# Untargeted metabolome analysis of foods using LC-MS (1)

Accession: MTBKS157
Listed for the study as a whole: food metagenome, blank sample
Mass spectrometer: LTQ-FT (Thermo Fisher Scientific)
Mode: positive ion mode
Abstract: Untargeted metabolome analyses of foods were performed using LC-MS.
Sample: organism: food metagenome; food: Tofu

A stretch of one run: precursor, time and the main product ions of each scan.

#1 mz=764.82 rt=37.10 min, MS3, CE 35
#m/z	int %
488.429	100
700.564	94
470.509	46
520.894	33
489.387	29
521.940	19
589.497	15
375.089	13
756.171	12
585.707	10
375.984	10
261.337	9
471.501	9
701.698	8
460.429	8
276.437	8
586.657	8
627.140	7
315.198	6
371.407	5
427.312	5
313.177	5
444.459	4
761.178	4

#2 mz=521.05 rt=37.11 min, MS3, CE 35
#m/z	int %
472.478	100
485.428	48
415.099	35
512.229	30
476.433	16
415.931	12
512.869	9
467.567	8
454.980	8
473.538	8
423.978	7
477.312	7
486.461	6
323.259	5
498.237	5
452.309	5
459.030	4
468.299	3

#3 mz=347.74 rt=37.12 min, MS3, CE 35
#m/z	int %
341.791	100
324.144	97
295.298	51
315.437	21
309.377	18
318.567	15
334.316	13
268.854	11
335.949	7
329.059	5
242.555	5
271.018	4
246.080	4
130.251	4

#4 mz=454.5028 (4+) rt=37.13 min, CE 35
#m/z	int %
485.520	100
423.923	26
324.058	23
409.943	12
426.350	11
486.467	7
535.591	7
436.973	6
415.211	6
568.048	5
846.489	4
730.282	4
534.811	4
747.412	3
360.344	3

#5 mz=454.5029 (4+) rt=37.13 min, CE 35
#m/z	int %
485.524	100
423.946	27
324.139	22
409.943	13
535.137	11
426.251	9
415.084	6
437.027	5
486.407	5
730.272	5
567.943	4
747.431	3

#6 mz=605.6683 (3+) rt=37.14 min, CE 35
#m/z	int %
485.608	100
665.115	21
729.259	19
846.512	19
847.508	9
535.149	9
872.577	8
568.053	8
969.579	7
341.233	6
730.171	6
591.529	5
594.134	4
873.615	4

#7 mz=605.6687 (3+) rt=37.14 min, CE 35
#m/z	int %
485.508	100
729.224	27
665.135	23
846.483	19
872.656	9
568.055	9
969.625	8
535.503	7
341.285	6
847.543	6
594.233	6
591.436	5
802.780	5
534.843	4
730.200	4
828.876	3
829.651	3

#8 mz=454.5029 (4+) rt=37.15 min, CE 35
#m/z	int %
485.535	100
324.170	25
423.794	22
426.266	12
409.925	11
535.179	9
424.469	9
486.422	9
436.985	7
567.938	5
415.246	5
730.421	4
374.372	3
747.465	3
846.516	3

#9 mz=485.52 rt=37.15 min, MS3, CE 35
#m/z	int %
436.925	100
379.628	22
476.737	18
438.005	7
175.150	6
380.427	6
442.029	6
388.393	6
393.358	5
419.304	4
428.037	4
452.223	4
455.556	4
468.662	3

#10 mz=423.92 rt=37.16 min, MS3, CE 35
#m/z	int %
409.868	100
415.068	43
401.165	29
415.866	8
367.414	5
374.405	4
406.590	4
401.903	4
393.074	3

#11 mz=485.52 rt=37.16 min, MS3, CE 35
#m/z	int %
436.956	100
476.645	24
379.855	18
379.245	15
428.098	6
419.209	6
452.349	5
323.230	5
175.076	4
467.598	4
441.795	3
437.927	3
388.313	3

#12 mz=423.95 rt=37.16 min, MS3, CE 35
#m/z	int %
409.937	100
415.163	73
415.869	23
401.093	16
366.528	7
374.398	5
375.152	4
416.972	4
212.077	3
401.818	3

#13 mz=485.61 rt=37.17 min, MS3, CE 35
#m/z	int %
436.931	100
476.354	19
379.607	19
477.228	10
419.259	8
467.813	7
175.037	7
437.783	6
459.030	4
443.176	3

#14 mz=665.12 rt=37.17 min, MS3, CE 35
#m/z	int %
485.365	100
486.091	62
656.527	14
261.054	9
535.393	4
233.076	3

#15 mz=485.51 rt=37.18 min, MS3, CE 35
#m/z	int %
437.002	100
476.537	34
379.556	32
419.429	7
380.561	5
175.086	5
388.372	4
452.307	4
428.269	4
455.419	4
477.442	3
467.555	3
450.885	3
459.681	3

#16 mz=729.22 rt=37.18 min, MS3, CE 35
#m/z	int %
488.536	100
470.560	96
371.479	61
591.965	36
471.336	31
426.565	25
485.695	22
678.499	21
535.113	21
600.337	18
375.122	17
382.298	12
489.580	12
376.257	9
641.236	8
699.120	7
259.374	7
360.279	5

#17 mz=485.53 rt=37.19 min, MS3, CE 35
#m/z	int %
436.988	100
379.672	17
476.960	16
437.817	11
175.078	9
476.332	9
441.789	6
467.582	5
455.541	5
452.286	4
419.452	4
388.780	4
428.062	3

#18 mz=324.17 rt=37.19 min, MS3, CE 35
#m/z	int %
317.959	100
259.883	38
312.606	34
291.564	25
318.661	22
303.174	13
285.846	10
250.788	8
242.285	7
175.326	6
270.039	5
311.317	4
297.398	4
306.685	3
233.736	3

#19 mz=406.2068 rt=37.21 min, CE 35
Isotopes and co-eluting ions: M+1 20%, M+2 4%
#m/z	int %
227.129	100
388.928	24
388.169	8
209.117	4

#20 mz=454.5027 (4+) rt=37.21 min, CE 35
#m/z	int %
485.521	100
423.810	27
324.016	21
409.961	14
426.208	13
535.076	11
436.983	7
424.460	6
415.102	5
567.987	5
730.413	4
846.525	4
486.383	4
747.451	3

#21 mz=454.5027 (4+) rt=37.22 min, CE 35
#m/z	int %
485.519	100
423.946	29
324.055	25
426.290	16
409.969	12
436.936	7
486.438	7
415.087	6
535.636	6
534.967	6
567.937	4
747.525	4
730.353	3

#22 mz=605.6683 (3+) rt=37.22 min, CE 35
#m/z	int %
485.549	100
729.268	20
846.454	18
665.526	13
664.904	11
567.994	11
872.533	10
535.004	10
847.494	9
535.773	8
969.516	7
486.440	6
730.237	6
341.180	6
829.470	5
732.420	4
591.327	4
594.281	4
802.830	4
873.538	3
359.259	3

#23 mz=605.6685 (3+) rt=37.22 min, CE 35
#m/z	int %
485.511	100
665.097	26
729.265	20
846.409	15
872.505	11
535.625	10
568.047	9
969.545	9
847.537	8
534.899	8
341.223	7
730.145	7
486.422	6
802.741	5
591.400	5
647.521	5
476.628	5
666.149	4
216.944	4
359.184	4
594.209	4
829.802	3
453.316	3
732.620	3
970.666	3

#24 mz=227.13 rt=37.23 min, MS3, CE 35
#m/z	int %
209.139	100
191.039	39
84.948	3

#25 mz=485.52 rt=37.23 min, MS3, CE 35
#m/z	int %
436.969	100
379.574	21
476.419	16
477.079	8
419.326	5
388.293	5
428.082	5
467.488	4
175.089	4
452.234	3
437.953	3
380.393	3
442.316	3

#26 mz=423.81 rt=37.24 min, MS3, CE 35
#m/z	int %
409.948	100
415.131	67
401.555	8
357.892	7
415.856	6
374.441	6
373.257	6
360.236	6
406.717	5

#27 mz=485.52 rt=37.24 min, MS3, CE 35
#m/z	int %
436.959	100
476.673	21
379.553	15
419.412	10
388.323	7
437.953	6
459.459	5
467.545	5
393.637	5
175.128	4

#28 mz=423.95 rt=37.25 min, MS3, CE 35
#m/z	int %
409.811	100
415.231	82
401.657	36
415.920	22
410.507	15
260.969	12
392.707	7
407.058	5
373.460	5
393.425	4
212.081	3
374.363	3
195.273	3
418.093	3
355.478	3

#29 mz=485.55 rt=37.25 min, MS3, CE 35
#m/z	int %
436.952	100
476.549	32
379.991	19
467.503	9
427.816	9
437.876	8
379.138	7
175.057	5
442.106	4
451.789	3

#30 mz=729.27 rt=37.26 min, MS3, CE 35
#m/z	int %
485.612	100
665.343	54
488.540	32
518.544	24
471.337	24
591.314	17
380.248	13
470.373	12
261.033	11
720.334	9
711.629	9
375.457	9
444.399	8
489.360	8
388.346	7
460.423	5
519.427	5
699.042	4
196.463	3
